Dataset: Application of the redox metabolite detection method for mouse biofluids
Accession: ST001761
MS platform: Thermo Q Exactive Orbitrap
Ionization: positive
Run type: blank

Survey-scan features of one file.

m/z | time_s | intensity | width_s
153.102 | 591 | 5.1e4 | 170
209.139 | 591 | 4.7e4 | 13
180.150 | 591 | 4.5e4 | 20
178.134 | 591 | 4.4e4 | 18
234.134 | 591 | 4.2e4 | 63
184.144 | 591 | 4.0e4 | 17
194.129 | 591 | 3.9e4 | 14
152.082 | 591 | 3.6e4 | 17
159.113 | 591 | 3.2e4 | 21
89.071 | 591 | 2.8e4 | 12
279.093 | 593 | 3.6e4 | 33
159.149 | 593 | 3.2e4 | 16
185.165 | 593 | 3.1e4 | 15
148.087 | 593 | 2.9e4 | 21
759.220 | 593 | 2.3e4 | 20
206.067 | 594 | 4.2e4 | 72
104.107 | 594 | 3.8e4 | 22
197.154 | 594 | 3.3e4 | 29
188.176 | 594 | 3.1e4 | 17
118.123 | 594 | 3.1e4 | 18
159.065 | 594 | 2.7e4 | 9
304.899 | 594 | 2.7e4 | 21
150.128 | 596 | 6.1e4 | 309
159.100 | 596 | 4.1e4 | 35
146.154 | 596 | 4.0e4 | 80
106.086 | 596 | 3.7e4 | 42
156.102 | 596 | 3.0e4 | 23
139.075 | 596 | 2.8e4 | 19
220.133 | 596 | 2.6e4 | 8
656.581 | 597 | 3.2e4 | 10
223.064 | 597 | 2.7e4 | 10
200.201 | 599 | 3.6e4 | 42
203.956 | 600 | 5.7e4 | 170
82.014 | 600 | 4.9e4 | 180
146.165 | 602 | 6.4e4 | 198
120.972 | 602 | 5.4e4 | 176
226.936 | 602 | 4.7e4 | 134
184.181 | 602 | 4.2e4 | 89
143.107 | 602 | 3.7e4 | 36
173.154 | 602 | 3.6e4 | 50
223.096 | 602 | 2.6e4 | 13
170.154 | 607 | 2.8e4 | 9
360.150 | 609 | 5.6e4 | 62
74.060 | 609 | 4.5e4 | 95
209.154 | 609 | 3.3e4 | 11
124.040 | 609 | 3.3e4 | 39
122.071 | 609 | 3.1e4 | 18
197.008 | 609 | 2.7e4 | 9
140.126 | 611 | 5.7e4 | 111
270.315 | 611 | 3.9e4 | 28
234.134 | 611 | 3.5e4 | 15
169.086 | 611 | 3.2e4 | 9
200.201 | 611 | 3.0e4 | 11
221.074 | 611 | 2.5e4 | 13
685.202 | 613 | 3.8e4 | 15
188.129 | 613 | 3.5e4 | 26
405.299 | 613 | 3.2e4 | 15
109.101 | 613 | 3.2e4 | 26
136.087 | 613 | 3.1e4 | 11
156.102 | 613 | 2.3e4 | 9
461.359 | 616 | 3.9e4 | 39
432.238 | 616 | 3.7e4 | 35
448.399 | 616 | 3.7e4 | 31
207.124 | 616 | 3.6e4 | 9
165.139 | 616 | 3.5e4 | 24
125.038 | 616 | 3.3e4 | 70
476.321 | 616 | 3.2e4 | 11
159.149 | 616 | 2.9e4 | 9
111.055 | 616 | 2.9e4 | 11
374.903 | 616 | 2.6e4 | 11
115.087 | 616 | 2.5e4 | 9
239.128 | 618 | 3.6e4 | 35
111.117 | 618 | 3.0e4 | 15
159.157 | 618 | 2.9e4 | 26
166.108 | 618 | 2.6e4 | 13
109.076 | 620 | 3.3e4 | 13
104.107 | 620 | 2.5e4 | 15
577.413 | 622 | 3.3e4 | 28
183.102 | 622 | 2.8e4 | 9
266.914 | 622 | 2.5e4 | 13
327.078 | 624 | 4.3e4 | 94
417.040 | 624 | 3.8e4 | 46
182.190 | 624 | 3.6e4 | 114
388.342 | 624 | 3.5e4 | 11
362.211 | 624 | 2.9e4 | 33
116.071 | 624 | 2.4e4 | 9
201.232 | 627 | 6.6e4 | 161
505.449 | 627 | 3.8e4 | 33
557.246 | 627 | 3.8e4 | 22
488.300 | 627 | 3.8e4 | 18
130.050 | 627 | 3.6e4 | 18
422.338 | 627 | 3.6e4 | 9
106.086 | 627 | 3.5e4 | 26
520.436 | 627 | 3.5e4 | 24
153.113 | 627 | 3.4e4 | 18
588.446 | 627 | 3.2e4 | 22
205.144 | 627 | 3.2e4 | 28
159.149 | 627 | 3.0e4 | 20
279.093 | 627 | 3.0e4 | 11
157.170 | 627 | 2.8e4 | 13
322.910 | 629 | 5.9e4 | 211
346.310 | 629 | 5.2e4 | 22
137.984 | 629 | 4.8e4 | 154
614.482 | 629 | 3.8e4 | 20
217.107 | 629 | 3.3e4 | 13
98.071 | 629 | 3.2e4 | 9
146.154 | 629 | 3.2e4 | 28
306.300 | 629 | 3.1e4 | 31
138.091 | 629 | 3.0e4 | 18
168.113 | 629 | 3.0e4 | 13
156.113 | 629 | 2.9e4 | 26
471.105 | 629 | 2.7e4 | 9
274.910 | 631 | 5.0e4 | 183
176.103 | 631 | 3.3e4 | 13
336.105 | 631 | 3.3e4 | 42
193.002 | 631 | 2.9e4 | 31
173.154 | 633 | 3.4e4 | 39
177.091 | 633 | 3.3e4 | 24
158.118 | 633 | 3.3e4 | 33
144.113 | 633 | 3.2e4 | 9
198.113 | 633 | 2.9e4 | 37
400.305 | 633 | 2.6e4 | 35
326.146 | 633 | 2.6e4 | 22
200.201 | 635 | 3.7e4 | 22
186.160 | 635 | 3.3e4 | 15
207.124 | 635 | 3.0e4 | 33
308.279 | 635 | 2.9e4 | 13
115.075 | 635 | 2.8e4 | 20
136.112 | 635 | 2.7e4 | 13
142.086 | 635 | 2.6e4 | 9
289.273 | 635 | 2.4e4 | 18
556.441 | 635 | 2.4e4 | 20
244.932 | 638 | 4.9e4 | 206
159.100 | 638 | 3.2e4 | 31
126.066 | 638 | 2.9e4 | 22
236.897 | 638 | 2.4e4 | 9
161.922 | 638 | 2.4e4 | 11
215.164 | 638 | 2.3e4 | 11
74.098 | 640 | 6.6e4 | 20
332.999 | 640 | 4.2e4 | 101
229.235 | 640 | 3.4e4 | 42
445.120 | 640 | 2.7e4 | 22
220.199 | 642 | 3.8e4 | 31
159.157 | 642 | 3.7e4 | 18
139.112 | 642 | 3.5e4 | 33
400.887 | 642 | 3.0e4 | 48
252.159 | 642 | 3.0e4 | 9
122.060 | 642 | 2.6e4 | 9
235.154 | 644 | 4.4e4 | 31
685.202 | 644 | 4.1e4 | 64
278.269 | 644 | 4.0e4 | 13
143.107 | 644 | 3.8e4 | 39
183.102 | 644 | 3.8e4 | 15
188.129 | 644 | 3.7e4 | 15
144.175 | 644 | 3.5e4 | 26
170.118 | 644 | 2.9e4 | 26
129.102 | 644 | 2.3e4 | 11
163.991 | 646 | 2.8e4 | 13
109.076 | 646 | 2.7e4 | 13
124.076 | 646 | 2.6e4 | 13
150.091 | 646 | 2.5e4 | 11
87.044 | 646 | 2.2e4 | 9
240.142 | 648 | 4.0e4 | 35
96.957 | 651 | 6.2e4 | 181
75.094 | 651 | 2.5e4 | 9
223.064 | 651 | 2.5e4 | 13
570.457 | 653 | 4.0e4 | 24
186.160 | 653 | 3.8e4 | 35
180.159 | 653 | 3.6e4 | 26
488.300 | 653 | 3.3e4 | 15
588.447 | 653 | 3.0e4 | 20
218.895 | 653 | 3.0e4 | 37
104.107 | 653 | 2.5e4 | 13
195.975 | 653 | 2.5e4 | 9
556.441 | 653 | 2.5e4 | 11
431.384 | 653 | 2.4e4 | 9
122.060 | 653 | 2.3e4 | 11
167.118 | 653 | 2.1e4 | 9
115.112 | 655 | 4.4e4 | 184
270.315 | 655 | 3.0e4 | 20
153.114 | 655 | 3.0e4 | 15
124.041 | 655 | 2.7e4 | 20
153.139 | 655 | 2.2e4 | 9
176.103 | 655 | 2.2e4 | 11
448.399 | 655 | 2.2e4 | 9
268.893 | 657 | 6.9e4 | 158
221.074 | 657 | 3.7e4 | 22
124.040 | 657 | 3.4e4 | 42
759.221 | 657 | 3.3e4 | 9
197.008 | 657 | 3.1e4 | 66
165.139 | 657 | 3.1e4 | 22
125.096 | 659 | 3.3e4 | 46
236.897 | 659 | 3.0e4 | 26
308.279 | 659 | 2.8e4 | 26
139.075 | 659 | 2.5e4 | 11
164.118 | 659 | 2.5e4 | 11
131.086 | 659 | 2.3e4 | 26
223.064 | 662 | 2.9e4 | 15
128.082 | 662 | 2.8e4 | 31
185.154 | 662 | 2.8e4 | 22
103.131 | 662 | 2.4e4 | 15
132.102 | 662 | 2.2e4 | 9
140.126 | 662 | 2.1e4 | 11
174.992 | 664 | 4.0e4 | 72
138.091 | 664 | 3.6e4 | 70
145.170 | 664 | 3.5e4 | 35
196.017 | 664 | 3.4e4 | 48
189.149 | 664 | 3.0e4 | 24
305.268 | 664 | 2.9e4 | 22
154.098 | 664 | 2.7e4 | 15
220.920 | 664 | 2.5e4 | 20
326.146 | 664 | 2.3e4 | 11
98.071 | 664 | 2.0e4 | 20
106.086 | 664 | 2.0e4 | 11
482.405 | 666 | 6.1e4 | 72
332.005 | 666 | 3.5e4 | 50
308.885 | 666 | 2.8e4 | 35
266.914 | 666 | 2.5e4 | 15
198.001 | 666 | 2.5e4 | 22
520.436 | 666 | 2.5e4 | 9
557.246 | 668 | 4.2e4 | 74
177.091 | 668 | 3.8e4 | 44
488.300 | 668 | 3.6e4 | 44
247.227 | 668 | 3.2e4 | 37
100.024 | 668 | 2.8e4 | 22
251.070 | 668 | 2.7e4 | 28
628.550 | 668 | 2.7e4 | 11
230.175 | 668 | 2.6e4 | 9
362.211 | 668 | 2.6e4 | 15
125.038 | 670 | 4.2e4 | 39
126.066 | 670 | 3.3e4 | 13
535.265 | 670 | 3.0e4 | 13
166.108 | 670 | 2.9e4 | 13
226.159 | 670 | 2.8e4 | 22
182.165 | 670 | 2.7e4 | 13
226.097 | 670 | 2.6e4 | 31
193.122 | 670 | 2.2e4 | 11
277.179 | 670 | 2.1e4 | 9
172.097 | 673 | 3.8e4 | 33
229.235 | 673 | 3.4e4 | 11
460.269 | 673 | 3.4e4 | 31
168.113 | 673 | 3.3e4 | 18
122.071 | 673 | 3.2e4 | 90
156.113 | 673 | 3.1e4 | 20
153.114 | 673 | 3.0e4 | 11
231.159 | 673 | 2.8e4 | 22
228.958 | 673 | 2.0e4 | 13
206.067 | 675 | 3.7e4 | 94
180.159 | 675 | 3.4e4 | 11
493.408 | 675 | 3.0e4 | 15
417.040 | 675 | 2.6e4 | 11
686.199 | 675 | 2.5e4 | 9
115.075 | 675 | 2.4e4 | 18
400.254 | 675 | 2.3e4 | 20
326.147 | 675 | 2.0e4 | 9
362.211 | 677 | 3.4e4 | 9
159.100 | 677 | 3.4e4 | 26
109.101 | 677 | 3.2e4 | 28
198.113 | 677 | 2.8e4 | 11
304.899 | 677 | 2.7e4 | 37
279.093 | 677 | 2.6e4 | 15
221.074 | 677 | 2.6e4 | 9
234.134 | 677 | 2.2e4 | 11
153.127 | 677 | 2.1e4 | 11
374.903 | 679 | 3.7e4 | 59
139.075 | 679 | 3.4e4 | 13
512.415 | 679 | 3.3e4 | 31
200.201 | 679 | 3.1e4 | 22
225.196 | 679 | 2.8e4 | 11
144.175 | 679 | 2.7e4 | 31
220.199 | 679 | 2.7e4 | 11
221.139 | 681 | 4.2e4 | 33
405.299 | 681 | 3.3e4 | 31
180.044 | 681 | 3.0e4 | 20
238.180 | 681 | 2.8e4 | 9
125.096 | 681 | 2.6e4 | 9
155.154 | 681 | 2.2e4 | 9
141.102 | 684 | 4.0e4 | 61
358.980 | 684 | 3.3e4 | 42
101.107 | 684 | 3.0e4 | 33
98.071 | 684 | 2.7e4 | 9
327.253 | 686 | 4.3e4 | 92
104.107 | 686 | 3.5e4 | 26
173.154 | 686 | 3.2e4 | 33
193.002 | 686 | 3.0e4 | 66
461.359 | 686 | 2.7e4 | 31
400.887 | 686 | 2.7e4 | 9
89.071 | 686 | 2.5e4 | 31
122.006 | 688 | 5.9e4 | 194
493.350 | 688 | 4.3e4 | 35
124.041 | 688 | 3.9e4 | 31
229.235 | 688 | 2.9e4 | 11
138.055 | 688 | 2.7e4 | 13
74.099 | 690 | 3.7e4 | 11
212.164 | 690 | 3.2e4 | 35
297.058 | 690 | 3.1e4 | 22
220.182 | 690 | 3.1e4 | 13
181.122 | 690 | 3.0e4 | 26
236.897 | 690 | 2.9e4 | 9
298.346 | 690 | 2.9e4 | 11
115.123 | 690 | 2.8e4 | 9
221.074 | 690 | 2.8e4 | 9
163.098 | 690 | 2.6e4 | 9
360.311 | 690 | 2.5e4 | 11
168.113 | 692 | 4.3e4 | 11
179.128 | 692 | 4.1e4 | 24
191.128 | 692 | 4.1e4 | 44
154.098 | 692 | 4.1e4 | 33
130.086 | 692 | 4.0e4 | 107
129.102 | 692 | 3.8e4 | 20
278.269 | 692 | 3.8e4 | 53
364.136 | 692 | 3.8e4 | 28
570.457 | 692 | 3.7e4 | 35
150.103 | 692 | 3.7e4 | 81
145.170 | 692 | 3.7e4 | 37
444.332 | 692 | 3.5e4 | 26
460.269 | 692 | 3.5e4 | 22
185.154 | 692 | 3.4e4 | 9
129.139 | 692 | 3.3e4 | 20
758.220 | 692 | 3.3e4 | 44
136.087 | 692 | 3.3e4 | 26
163.991 | 692 | 3.2e4 | 37
109.076 | 692 | 3.1e4 | 11
153.113 | 692 | 3.0e4 | 9
186.160 | 692 | 3.0e4 | 9
99.092 | 692 | 2.9e4 | 37
164.118 | 692 | 2.9e4 | 18
128.082 | 692 | 2.9e4 | 37
215.164 | 692 | 2.5e4 | 13
150.091 | 692 | 2.1e4 | 13
190.050 | 694 | 4.7e4 | 166
131.082 | 694 | 4.6e4 | 77
247.226 | 694 | 3.5e4 | 22
123.092 | 694 | 3.2e4 | 46
340.393 | 694 | 3.2e4 | 9
297.960 | 694 | 3.0e4 | 11
165.139 | 694 | 2.5e4 | 13
131.086 | 694 | 2.4e4 | 15
550.217 | 694 | 2.2e4 | 9
116.107 | 697 | 3.8e4 | 18
685.203 | 697 | 3.6e4 | 11
221.138 | 697 | 3.6e4 | 31
212.983 | 697 | 3.4e4 | 68
240.142 | 697 | 3.2e4 | 15
231.159 | 697 | 3.1e4 | 37
136.112 | 697 | 2.8e4 | 33
375.937 | 697 | 1.7e4 | 9
140.959 | 699 | 4.2e4 | 194
461.358 | 699 | 3.6e4 | 13
252.159 | 699 | 3.4e4 | 26
182.165 | 699 | 3.2e4 | 31
400.305 | 699 | 3.0e4 | 18
336.310 | 699 | 2.9e4 | 18
166.134 | 699 | 2.8e4 | 22
197.154 | 699 | 2.6e4 | 31
159.065 | 699 | 2.5e4 | 11
126.091 | 699 | 2.3e4 | 18
141.139 | 699 | 2.3e4 | 11
217.107 | 701 | 4.2e4 | 149
140.082 | 701 | 4.1e4 | 96
235.154 | 701 | 3.7e4 | 94
332.005 | 701 | 2.9e4 | 20
159.157 | 701 | 2.7e4 | 20
157.122 | 701 | 2.7e4 | 13
127.112 | 701 | 2.5e4 | 11
220.199 | 703 | 3.0e4 | 15
279.093 | 703 | 2.3e4 | 11
135.081 | 703 | 2.1e4 | 9
245.023 | 705 | 3.5e4 | 33
364.136 | 705 | 2.8e4 | 20
238.180 | 705 | 2.4e4 | 11
87.044 | 705 | 2.3e4 | 15
166.108 | 705 | 2.3e4 | 9
111.055 | 705 | 2.0e4 | 9
118.068 | 708 | 3.3e4 | 35
600.520 | 708 | 2.8e4 | 9
144.102 | 708 | 2.6e4 | 39
181.122 | 708 | 2.6e4 | 20
138.055 | 708 | 2.5e4 | 9
156.102 | 708 | 2.1e4 | 9
170.165 | 710 | 4.0e4 | 55
178.123 | 710 | 3.4e4 | 44
468.389 | 710 | 3.3e4 | 33
240.142 | 710 | 3.2e4 | 9
256.263 | 710 | 3.1e4 | 15
124.112 | 710 | 2.7e4 | 44
227.201 | 710 | 2.5e4 | 9
431.384 | 710 | 2.1e4 | 9
137.096 | 710 | 1.9e4 | 9
297.058 | 712 | 2.7e4 | 15
157.086 | 712 | 2.2e4 | 9
127.112 | 714 | 3.7e4 | 11
170.118 | 714 | 3.6e4 | 68
148.087 | 714 | 3.2e4 | 9
153.102 | 714 | 3.0e4 | 22
164.128 | 714 | 2.2e4 | 11
202.144 | 716 | 2.8e4 | 33
124.041 | 716 | 2.8e4 | 9
173.154 | 716 | 2.6e4 | 13
189.149 | 716 | 2.5e4 | 18
